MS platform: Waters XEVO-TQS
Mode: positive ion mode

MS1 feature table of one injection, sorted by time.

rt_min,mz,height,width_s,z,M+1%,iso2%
20.78,140.905,3.7e6,63,-,-,-
20.83,336.804,4.9e6,41,-,-,-
20.83,181.559,4.2e6,111,-,-,-
20.83,226.822,4.2e6,117,-,-,-
20.83,171.188,4.0e6,22,-,-,-
20.83,81.619,3.5e6,32,-,-,-
20.88,242.762,5.3e6,60,-,-,-
20.88,209.856,5.2e6,247,-,-,-
20.88,227.206,4.9e6,184,-,-,-
20.88,224.901,4.7e6,35,-,-,-
20.88,148.588,4.4e6,117,-,-,-
20.88,154.094,4.2e6,76,-,-,-
20.88,164.658,4.1e6,28,-,-,-
20.88,171.316,3.9e6,41,-,-,-
20.88,280.021,3.9e6,35,-,-,-
20.94,166.642,5.2e6,95,-,-,-
20.94,208.128,4.9e6,41,-,-,-
20.94,202.046,4.8e6,142,-,-,-
20.94,304.348,4.6e6,44,-,-,-
20.94,212.033,3.9e6,57,-,-,-
20.94,223.044,3.8e6,32,-,-,-
20.94,165.298,3.8e6,32,-,-,-
20.94,207.296,3.4e6,35,-,-,-
20.94,138.024,3.4e6,25,-,-,-
20.99,345.702,5.7e6,294,-,-,-
20.99,313.118,3.9e6,41,-,-,-
20.99,171.060,3.9e6,155,-,-,-
20.99,199.869,3.6e6,28,-,-,-
21.04,228.102,4.4e6,136,-,-,-
21.04,224.197,4.1e6,35,-,-,-
21.04,295.001,3.7e6,25,-,-,-
21.04,142.186,3.4e6,32,-,-,-
21.10,275.156,6.0e6,440,-,-,-
21.10,210.689,5.4e6,47,-,-,-
21.10,167.282,4.8e6,253,-,-,-
21.10,124.643,4.7e6,47,-,-,-
21.10,337.252,4.6e6,22,-,-,-
21.10,251.789,4.4e6,57,-,-,-
21.10,166.386,4.3e6,76,-,-,-
21.15,204.671,5.2e6,79,-,-,-
21.15,251.853,4.1e6,120,-,-,-
21.20,274.964,6.4e6,392,-,-,-
21.20,148.652,6.2e6,266,-,-,-
21.20,180.599,6.1e6,22,-,-,-
21.20,195.004,5.0e6,32,-,-,-
21.20,142.122,4.5e6,47,-,-,-
21.20,147.244,3.9e6,35,-,-,-
21.20,81.363,3.7e6,22,-,-,-
21.20,138.728,3.6e6,57,-,-,-
21.25,304.092,6.0e6,136,-,-,-
21.25,209.216,4.8e6,60,-,-,-
21.25,199.933,4.0e6,25,-,-,-
21.25,191.034,3.5e6,22,-,-,-
21.31,312.478,6.7e6,35,-,-,-
21.31,211.265,5.7e6,92,-,-,-
21.31,195.068,4.6e6,47,-,-,-
21.31,127.204,4.5e6,28,-,-,-
21.31,126.948,3.8e6,38,-,-,-
21.36,303.900,4.9e6,120,-,-,-
21.36,225.029,4.7e6,60,-,-,-
21.36,131.622,4.7e6,63,-,-,-
21.36,167.539,4.6e6,19,-,-,-
21.36,337.188,4.3e6,76,-,-,-
21.41,304.220,5.2e6,168,-,-,-
21.41,224.837,5.2e6,51,-,-,-
21.41,226.886,4.6e6,123,-,-,-
21.41,118.049,4.3e6,25,-,-,-
21.41,127.140,4.2e6,22,-,-,-
21.41,137.000,4.1e6,19,-,-,-
21.41,155.374,3.9e6,35,-,-,-
21.41,238.793,3.9e6,19,-,-,-
21.46,168.307,4.5e6,108,-,-,-
21.46,126.180,4.2e6,57,-,-,-
21.46,154.606,3.8e6,44,-,-,-
21.52,194.876,5.0e6,63,-,-,-
21.52,276.180,4.8e6,54,-,-,-
21.52,346.406,4.3e6,38,-,-,-
21.52,158.319,3.7e6,25,-,-,-
21.57,275.348,4.9e6,47,-,-,-
21.57,336.996,4.5e6,16,-,-,-
21.57,122.403,4.5e6,38,-,-,-
21.57,126.052,4.4e6,25,-,-,-
21.57,149.612,4.4e6,47,-,-,-
21.57,252.237,3.9e6,16,-,-,-
21.57,141.994,3.9e6,38,-,-,-
21.62,279.381,5.8e6,282,-,-,-
21.62,304.348,5.1e6,44,-,-,-
21.62,125.924,4.8e6,28,-,-,-
21.62,138.921,4.8e6,76,-,-,-
21.62,227.782,4.7e6,130,-,-,-
21.62,241.034,4.3e6,32,-,-,-
21.62,212.097,4.3e6,38,-,-,-
21.62,333.091,3.6e6,44,-,-,-
21.68,206.655,4.3e6,70,-,-,-
21.68,224.005,4.2e6,76,-,-,-
21.68,222.788,4.1e6,76,-,-,-
21.73,193.019,4.3e6,63,-,-,-
21.73,141.802,4.2e6,28,-,-,-
21.78,153.006,4.9e6,41,-,-,-
21.78,138.857,4.8e6,44,-,-,-
